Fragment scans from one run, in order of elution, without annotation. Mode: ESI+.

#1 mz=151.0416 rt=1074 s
75.0443:393 82.0511:299 93.0546:307 95.0858:453 100.9359:717 109.0651:526 109.1012:318 151.0421:999

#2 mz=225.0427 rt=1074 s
74.0534:20 85.0662:22 91.0578:32 137.9134:25 171.8789:22 209.0093:28 211.0112:30 225.0425:999

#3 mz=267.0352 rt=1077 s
73.0473:999 91.0577:912 114.0736:44 211.0270:64 225.0429:59 227.0219:117 229.0012:358 247.0129:44 248.9872:46 250.9686:32 251.0040:77 252.9830:265 265.0193:237 267.0346:208

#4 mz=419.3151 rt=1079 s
57.0706:471 71.0861:999 85.1016:428 121.0125:34 125.1431:42 149.0233:872 192.9608:40 265.0609:41 302.1525:46 355.9486:39

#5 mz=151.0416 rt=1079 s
73.0475:697 75.0441:624 81.0702:652 95.0858:999 100.9361:881 105.0698:506 109.0652:572 109.1012:695 114.8478:473 141.8344:491 151.0407:999

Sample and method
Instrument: Q Exactive HF
Run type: blank
Title: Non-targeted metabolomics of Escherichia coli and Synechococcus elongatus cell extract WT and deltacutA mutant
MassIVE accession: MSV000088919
